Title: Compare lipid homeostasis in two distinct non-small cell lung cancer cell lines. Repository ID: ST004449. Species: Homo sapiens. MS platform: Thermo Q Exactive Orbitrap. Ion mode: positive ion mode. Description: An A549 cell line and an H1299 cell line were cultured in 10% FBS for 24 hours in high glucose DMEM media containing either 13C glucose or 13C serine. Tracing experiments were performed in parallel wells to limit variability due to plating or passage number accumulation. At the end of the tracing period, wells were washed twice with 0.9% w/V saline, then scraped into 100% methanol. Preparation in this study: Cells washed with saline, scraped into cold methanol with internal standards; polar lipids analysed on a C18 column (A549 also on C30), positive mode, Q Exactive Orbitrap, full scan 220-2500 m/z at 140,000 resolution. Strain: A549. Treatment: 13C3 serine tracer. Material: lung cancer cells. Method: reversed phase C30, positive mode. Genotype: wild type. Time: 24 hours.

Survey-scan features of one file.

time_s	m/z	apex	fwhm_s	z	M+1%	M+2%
1866	478.3162	8.9e5	102	-	-	-
1866	719.6222	8.9e5	25	-	-	-
1866	668.6623	8.0e5	27	-	-	-
1866	940.8513	7.4e5	38	-	-	-
1866	965.8641	7.4e5	12	-	-	-
1866	672.5258	6.8e5	18	1	31	-
1866	921.7008	6.5e5	7	1	78	-
1866	621.6294	6.2e5	26	-	-	-
1866	387.2163	5.6e5	51	-	-	-
1866	987.8881	4.5e5	12	-	-	-
1866	727.7128	4.2e5	14	-	-	-
1866	265.2524	4.1e5	27	-	-	-
1866	937.6951	4.0e5	11	1	74	-
1866	816.7179	3.6e5	8	-	-	-
1866	795.7094	3.0e5	10	-	-	-
1866	679.5754	2.9e5	28	1	68	-
1866	847.6545	2.9e5	47	-	-	-
1866	962.7357	2.7e5	18	-	-	-
1866	799.7391	2.6e5	5	-	-	-
1866	1246.1609	2.4e5	11	-	-	-
1866	694.4962	2.4e5	10	-	-	-
1866	585.5355	2.3e5	7	-	-	-
1866	415.3317	2.1e5	11	-	-	-
1866	457.2416	2.0e5	11	-	-	-
1866	553.5009	1.9e5	10	-	-	-
1866	408.3105	1.8e5	18	-	-	-
1866	438.2273	8.6e5	255	-	-	-
1866	498.4708	5.8e5	47	-	-	-
1866	1014.9152	5.7e5	26	-	-	-
1866	384.2953	5.5e5	16	-	-	-
1866	754.7390	5.4e5	8	-	-	-
1866	711.7164	5.0e5	14	-	-	-
1866	995.9116	5.0e5	29	1	60	-
1866	756.6972	4.1e5	5	-	-	-
1866	293.1745	3.8e5	42	-	-	-
1866	558.4210	3.4e5	25	-	-	-
1866	433.3430	2.9e5	11	-	-	-
1866	697.5879	2.8e5	25	-	-	-
1866	241.2272	2.5e5	19	-	-	-
1866	1021.8320	2.5e5	36	-	-	-
1866	815.7794	2.3e5	4	-	-	-
1866	720.6094	2.3e5	10	-	-	-
1866	1007.8634	2.1e5	26	-	-	-
1866	387.3449	1.8e5	22	-	-	-
1867	651.6668	3.1e5	91	-	-	-
1867	813.7166	3.0e5	11	-	-	-
1867	917.7260	2.0e5	6	-	-	-
1867	528.3739	2.0e5	6	-	-	-
1870	492.4045	2.7e5	17	-	-	-
1870	444.2801	2.2e5	48	-	-	-
1871	718.6442	2.3e5	8	-	-	-
1871	251.1851	1.8e5	9	-	-	-
1871	696.6461	1.8e5	7	-	-	-
1873	240.2513	3.8e5	20	-	-	-
1873	467.2623	2.5e5	76	-	-	-
1873	421.2986	2.2e5	36	-	-	-
1873	384.2073	1.9e5	12	-	-	-
1874	730.5726	4.7e5	5	-	-	-
1874	795.7076	3.1e5	7	-	-	-
1874	741.7058	2.5e5	6	-	-	-
1875	773.6914	2.4e5	4	-	-	-
1875	1312.1924	2.0e5	19	-	-	-
1875	720.5114	1.9e5	22	-	-	-
1876	722.5267	2.3e5	12	-	-	-
1877	539.3117	2.3e5	9	-	-	-
1877	674.6188	1.8e5	14	-	-	-
1877	763.7044	2.4e5	10	-	-	-
1877	817.7226	2.1e5	12	-	-	-
1877	1252.1419	1.8e5	11	-	-	-
1880	490.3846	2.8e5	19	-	-	-
1880	577.9494	2.3e5	30	-	-	-
1880	674.5914	2.2e5	44	-	-	-
1880	802.7030	2.0e5	9	-	-	-
1881	616.4624	3.8e5	14	-	-	-
1881	372.3187	3.6e5	7	-	-	-
1882	548.9283	2.1e5	26	-	-	-
1882	787.7094	2.0e5	6	-	-	-
1882	757.6981	1.8e5	13	-	-	-
1882	593.5690	2.3e5	47	-	-	-
1882	326.2621	1.9e5	17	-	-	-
1886	284.2945	3.0e5	14	-	-	-
1887	473.1588	4.8e5	4	-	-	-
1887	795.7083	2.9e5	5	-	-	-
1887	813.7161	2.9e5	5	-	-	-
1887	1057.9676	2.7e5	22	-	-	-
1887	269.2585	2.6e5	29	-	-	-
1887	554.3479	2.5e5	34	-	-	-
1887	815.7792	2.3e5	36	-	-	-
1887	820.7124	2.2e5	19	-	-	-
1887	297.2898	2.0e5	7	-	-	-
1887	905.6986	2.0e5	5	-	-	-
1887	922.7040	1.8e5	19	-	-	-
1887	772.6927	2.2e5	17	-	-	-
1887	1247.1646	1.9e5	7	-	-	-
1887	424.2119	1.8e5	33	-	-	-
1888	817.7213	2.6e5	8	-	-	-
1888	789.7267	2.2e5	7	-	-	-
1888	998.9236	1.8e5	14	-	-	-
1889	816.7183	2.7e5	45	-	-	-
1889	1311.1889	2.3e5	33	-	-	-
1889	232.0966	2.1e5	9	-	-	-
1890	952.8887	2.4e5	40	-	-	-
1890	556.4057	2.2e5	20	-	-	-
1890	784.7286	2.1e5	14	-	-	-
1890	338.1748	1.9e5	3	-	-	-
1892	1014.9475	2.8e5	8	-	-	-
1892	773.6913	2.6e5	25	-	-	-
1893	437.3453	2.4e5	24	-	-	-
1893	763.7033	2.3e5	19	-	-	-
1893	1041.9266	1.9e5	6	-	-	-
1893	645.6291	6.6e5	19	-	-	-
1893	492.3321	2.9e5	30	-	-	-
1893	461.1935	2.8e5	22	-	-	-
1893	1026.9556	2.7e5	25	-	-	-
1893	606.9704	1.8e5	25	-	-	-
1894	1246.1617	2.7e5	14	-	-	-
1894	330.1624	2.5e5	27	-	-	-
1894	1022.8353	2.5e5	10	-	-	-
1894	755.7422	2.3e5	34	-	-	-
1894	712.6420	2.3e5	32	-	-	-
1894	677.6920	2.2e5	10	-	-	-
1894	734.6958	2.1e5	12	-	-	-
1894	1007.8622	2.0e5	10	-	-	-
1895	715.6337	2.8e5	22	-	-	-
1895	539.3119	2.4e5	20	-	-	-
1895	367.2688	2.3e5	31	-	-	-
1895	1312.1929	2.1e5	20	-	-	-
1895	694.4962	1.9e5	34	-	-	-
1895	479.3921	1.8e5	8	-	-	-
1896	371.2044	6.7e5	25	-	-	-
1896	797.7235	3.3e5	22	-	-	-
1896	272.2233	3.1e5	12	-	-	-
1896	859.6847	2.8e5	15	-	-	-
1896	223.0635	1.9e5	20	-	-	-
1896	430.3894	1.8e5	12	-	-	-
1897	635.4892	2.9e5	10	-	-	-
1898	791.7344	2.8e5	11	-	-	-
1898	847.6537	2.7e5	6	-	-	-
1898	492.4045	2.5e5	122	-	-	-
1898	802.7025	2.2e5	27	-	-	-
1898	795.7082	2.1e5	6	-	-	-
1899	897.6558	2.6e5	29	-	-	-
1899	664.5100	2.6e5	8	-	-	-
1899	679.6700	2.6e5	82	-	-	-
1899	697.5886	2.3e5	19	-	-	-
1899	757.6971	2.2e5	9	-	-	-
1900	431.1117	2.0e5	7	-	-	-
1901	1021.8322	1.9e5	19	-	-	-
1902	444.2801	2.3e5	14	-	-	-
1902	716.6920	2.2e5	36	-	-	-
1902	1247.1663	1.8e5	6	-	-	-
1904	665.4610	4.5e5	14	-	-	-
1904	609.5930	2.3e5	46	-	-	-
1904	938.6976	1.8e5	22	-	-	-
1904	421.2986	2.1e5	101	-	-	-
1904	817.7220	2.1e5	9	-	-	-
1904	919.8809	2.0e5	25	-	-	-
1905	421.3218	4.6e5	4	-	-	-
1905	370.3869	2.8e5	46	-	-	-
1905	795.7082	2.6e5	11	-	-	-
1905	710.5167	2.5e5	82	-	-	-
1905	312.2531	2.2e5	18	-	-	-
1905	497.4387	2.1e5	25	-	-	-
1905	763.7036	2.0e5	13	-	-	-
1905	962.7355	1.8e5	5	-	-	-
1906	211.0309	6.0e5	300	-	-	-
1906	777.7195	2.4e5	62	-	-	-
1907	727.6882	2.0e5	9	-	-	-
1909	479.3923	2.4e5	14	-	-	-
1909	720.5113	2.1e5	15	-	-	-
1909	776.6850	2.0e5	20	-	-	-
1909	408.2856	1.8e5	8	-	-	-
1910	498.3995	2.9e5	26	-	-	-
1911	1057.9666	2.0e5	10	-	-	-
1912	241.2271	1.8e5	8	-	-	-
1912	773.7302	1.8e5	10	-	-	-
1913	388.2193	1.8e5	7	-	-	-
1914	518.2600	2.3e5	9	-	-	-
1915	223.0635	1.8e5	16	-	-	-
1916	635.4888	2.1e5	15	-	-	-
1916	1021.8314	2.0e5	36	-	-	-
1917	919.8804	2.2e5	17	-	-	-
1917	712.6423	2.1e5	19	-	-	-
1918	239.1486	2.6e5	23	-	-	-
1918	715.6327	2.5e5	8	-	-	-
1918	905.6984	2.0e5	22	-	-	-
1918	384.2068	1.9e5	8	-	-	-
1919	326.2620	2.1e5	36	-	-	-
1920	772.6926	2.4e5	18	-	-	-
1920	695.6940	1.9e5	14	-	-	-
1920	812.7059	1.8e5	11	-	-	-
1920	444.2797	1.8e5	4	-	-	-
1921	755.7421	2.5e5	33	-	-	-
1921	1014.9144	4.8e5	21	-	-	-
1921	492.3315	2.0e5	14	-	-	-
1921	643.6039	2.0e5	18	-	-	-
1921	820.7116	1.8e5	12	-	-	-
1923	401.3521	4.4e5	14	-	-	-
1923	1026.9549	3.0e5	25	-	-	-
1923	859.6847	2.6e5	34	1	79	-
1923	801.7265	2.5e5	54	-	-	-
1923	553.5003	2.4e5	7	-	-	-
1923	847.6542	2.4e5	44	-	-	-
1923	437.3454	2.4e5	17	-	-	-
1923	651.6406	2.2e5	33	-	-	-
1923	690.6408	2.1e5	19	-	-	-
1923	831.7742	2.0e5	11	-	-	-
1923	680.5791	2.0e5	15	-	-	-
1924	1311.1888	2.8e5	14	1	80	-
1924	998.9222	2.3e5	59	-	-	-
1924	424.2115	2.1e5	25	-	-	-
1925	763.7042	1.9e5	16	-	-	-
1925	498.2848	1.8e5	7	-	-	-
1925	802.7027	1.8e5	16	-	-	-
1926	952.8883	2.2e5	26	-	-	-
1926	791.7342	1.9e5	7	-	-	-
1927	427.2089	2.7e5	7	-	-	-
1927	254.0811	2.6e5	81	-	-	-
1927	269.2472	1.8e5	19	-	-	-
1927	795.7083	2.5e5	4	-	-	-
1927	720.5112	2.2e5	9	-	-	-
1927	664.5097	2.0e5	14	-	-	-
1927	732.5465	1.9e5	9	-	-	-
1928	1000.8738	2.9e5	37	-	-	-
1928	716.6385	2.0e5	5	-	-	-
1928	799.7389	1.9e5	20	-	-	-
1930	1015.9195	3.6e5	44	-	-	-
1930	788.7227	3.1e5	37	-	-	-
1930	851.6192	2.5e5	6	-	-	-
1930	606.4678	2.5e5	25	-	-	-
1930	817.7216	1.8e5	9	-	-	-
1931	539.3117	2.0e5	29	-	-	-
1932	696.6481	1.8e5	10	-	-	-
1932	674.5051	2.9e5	29	-	-	-
1932	404.3521	2.8e5	112	-	-	-
1932	606.9712	2.1e5	7	-	-	-
1933	283.1747	2.0e5	41	-	-	-
1933	281.2470	1.9e5	7	-	-	-
1936	645.6286	7.2e5	8	-	-	-
1936	724.7299	2.5e5	11	-	-	-
1937	773.7308	2.3e5	25	-	-	-
1938	904.6936	4.4e5	7	-	-	-
1938	600.4315	2.3e5	7	-	-	-
1938	409.1982	2.2e5	18	-	-	-
1938	492.3320	2.1e5	34	-	-	-
1938	938.6982	2.1e5	20	-	-	-
1938	259.1900	2.1e5	45	-	-	-
1938	815.7793	2.1e5	22	-	-	-
1938	440.3576	2.0e5	36	-	-	-
1938	798.7279	1.9e5	6	-	-	-
1938	554.3477	1.9e5	20	-	-	-
1938	1006.8599	5.6e5	19	1	44	-
1938	720.6090	2.7e5	15	-	-	-
1938	326.2622	1.9e5	5	-	-	-
1938	338.1745	1.8e5	42	-	-	-
1939	537.5063	3.3e5	5	-	-	-
1939	723.7083	3.0e5	32	-	-	-
1939	919.8802	2.1e5	7	-	-	-
1939	695.6944	2.0e5	22	-	-	-
1940	370.3506	1.8e5	69	-	-	-
1940	553.5008	1.8e5	9	-	-	-
1941	408.3104	2.3e5	46	-	-	-
1941	412.2901	1.8e5	20	-	-	-
1942	730.5716	4.4e5	3	-	-	-
1942	368.3887	2.7e5	20	-	-	-
1942	712.6417	2.3e5	10	-	-	-
1942	922.7034	2.2e5	67	-	-	-
1942	613.5663	1.9e5	19	-	-	-
1943	648.6479	3.7e5	27	-	-	-
1943	312.2530	1.8e5	20	-	-	-
1944	905.6975	2.1e5	11	-	-	-
1945	433.3303	2.4e5	75	-	-	-
1945	789.7273	2.3e5	8	-	-	-
1946	473.1587	4.4e5	39	-	-	-
1946	1246.1623	2.1e5	25	-	-	-
1946	1008.9632	1.9e5	17	-	-	-
1947	695.6437	4.0e5	36	1	46	-
1947	664.5093	2.5e5	11	-	-	-
1948	450.3575	4.0e5	36	-	-	-
1948	384.2070	2.3e5	46	-	-	-
1948	431.1110	1.9e5	7	-	-	-
1948	444.2800	1.8e5	52	-	-	-
1948	718.6456	1.8e5	26	-	-	-
1949	325.3098	7.8e5	84	-	-	-
1949	565.0833	4.4e5	15	-	-	-
1949	363.2526	4.1e5	65	-	-	-
1949	789.6126	2.5e5	79	-	-	-
1949	1057.9680	2.3e5	14	-	-	-
1949	479.3918	2.2e5	30	-	-	-
1949	367.2686	1.8e5	48	-	-	-
1949	297.2422	2.2e5	33	-	-	-
1949	430.3888	1.9e5	39	-	-	-
1949	233.1106	1.9e5	26	-	-	-
1950	479.3196	3.2e5	15	-	-	-
1950	565.5373	2.9e5	68	-	-	-
1950	309.2268	2.7e5	24	-	-	-
1950	962.7352	2.6e5	41	-	-	-
1950	389.3814	1.8e5	18	-	-	-
1952	272.1854	3.8e5	6	-	-	-
1952	777.7207	2.9e5	7	-	-	-
1952	297.0823	2.3e5	14	-	-	-
1952	387.3451	2.0e5	37	-	-	-
1952	1247.1654	1.9e5	10	-	-	-
1952	283.2822	1.9e5	5	-	-	-
1954	1312.1910	2.2e5	19	-	-	-
1955	1026.9552	2.5e5	37	-	-	-
1955	674.5057	2.5e5	30	-	-	-
1955	402.3567	2.1e5	57	-	-	-
1956	694.4961	2.7e5	36	-	-	-
1956	1022.8370	2.0e5	8	-	-	-
1957	1007.8636	2.5e5	12	-	-	-
1958	1014.9475	3.1e5	4	-	-	-
1958	847.6548	3.0e5	27	-	-	-
1958	732.5465	3.0e5	29	-	-	-
1958	622.6325	2.8e5	63	-	-	-
1958	720.6084	2.7e5	8	-	-	-
1958	802.7023	2.4e5	26	-	-	-
1958	919.8800	2.2e5	25	-	-	-
1959	326.2621	2.1e5	32	-	-	-
1960	225.1960	5.7e5	133	-	-	-
1960	312.2531	2.3e5	43	-	-	-
1960	539.3120	2.3e5	60	-	-	-
1960	232.0965	1.8e5	56	-	-	-
1961	859.6842	2.6e5	21	-	-	-
1961	365.3025	2.0e5	36	-	-	-
1961	722.5267	2.6e5	41	-	-	-
1961	280.0964	2.3e5	12	-	-	-
1961	815.7785	2.3e5	31	-	-	-
1961	905.6988	2.1e5	20	-	-	-
1962	606.4682	3.4e5	33	-	-	-
1963	673.5290	2.9e5	8	-	-	-
1963	1041.9272	2.2e5	13	-	-	-
1963	938.6980	2.2e5	20	-	-	-
1963	497.4386	2.1e5	36	-	-	-
1963	528.3741	2.1e5	7	-	-	-
1963	643.5773	2.0e5	14	-	-	-
1963	672.4887	1.9e5	10	-	-	-
1964	727.7136	5.0e5	32	-	-	-
1964	750.6893	2.9e5	31	-	-	-
1964	616.4623	2.7e5	26	-	-	-
1964	269.1381	2.5e5	11	-	-	-
1964	484.2703	2.4e5	31	-	-	-
1965	513.3042	7.3e5	50	-	-	-
1965	645.6297	7.2e5	16	-	-	-
1965	1031.9425	4.8e5	8	-	-	-
1965	378.2482	3.7e5	33	-	-	-
1965	422.2534	3.3e5	10	-	-	-
1965	587.5510	3.3e5	8	-	-	-
1965	897.6550	3.2e5	49	-	-	-
1965	772.6923	3.1e5	26	-	-	-
1965	952.8884	3.0e5	35	-	-	-
1965	830.7709	2.8e5	88	-	-	-
1965	1021.8313	2.6e5	22	-	-	-
1965	781.6925	2.5e5	64	-	-	-
1965	606.9696	2.2e5	11	-	-	-
1965	736.5429	2.1e5	13	-	-	-
1965	457.2411	2.1e5	17	-	-	-
1965	786.7084	2.1e5	62	-	-	-
1965	283.1748	2.0e5	38	-	-	-
1965	384.2743	2.0e5	10	-	-	-
1965	439.2111	2.0e5	33	-	-	-
1965	615.4872	1.9e5	15	-	-	-
1965	223.0635	1.8e5	23	-	-	-
1966	283.2628	7.2e5	201	-	-	-
1966	355.2880	5.0e5	22	-	-	-
1966	519.4051	3.2e5	25	-	-	-
1966	786.7439	2.7e5	18	-	-	-
1966	815.7339	1.9e5	11	-	-	-
1966	1250.1358	3.0e5	7	-	-	-
1966	674.5913	2.4e5	71	-	-	-
1967	450.2841	2.2e5	40	-	-	-
1967	741.7050	2.0e5	7	-	-	-
1967	297.0821	1.8e5	15	-	-	-
1971	554.3479	1.8e5	10	-	-	-
1971	777.7188	4.4e5	3	-	-	-
1971	951.8853	4.4e5	14	-	-	-
1971	1311.1875	4.3e5	3	-	-	-
1971	738.7445	4.0e5	11	-	-	-
1971	962.7357	4.0e5	7	-	-	-
1971	723.7084	3.6e5	4	-	-	-
1971	788.7233	3.4e5	28	-	-	-
1971	651.6669	3.1e5	36	-	-	-
1971	773.6913	2.7e5	42	-	-	-
1971	443.1828	2.7e5	47	-	-	-
1971	1246.1626	2.5e5	13	-	-	-
1971	577.9496	2.4e5	8	-	-	-
1971	433.3430	2.4e5	11	-	-	-
1971	720.5112	2.2e5	26	-	-	-
1971	770.7171	2.1e5	8	-	-	-
1971	251.1850	1.9e5	13	-	-	-
1973	417.3765	2.4e5	28	-	-	-
1973	790.5886	1.9e5	10	-	-	-
1975	922.7038	2.3e5	29	-	-	-
1975	715.6334	2.2e5	9	-	-	-
1975	404.2443	2.0e5	27	-	-	-
1976	724.7298	2.8e5	37	-	-	-
1976	732.5467	2.8e5	14	-	-	-
1976	801.7262	2.7e5	17	-	-	-
1977	1014.9146	4.6e5	28	-	-	-
1977	726.6892	9.5e5	25	-	-	-
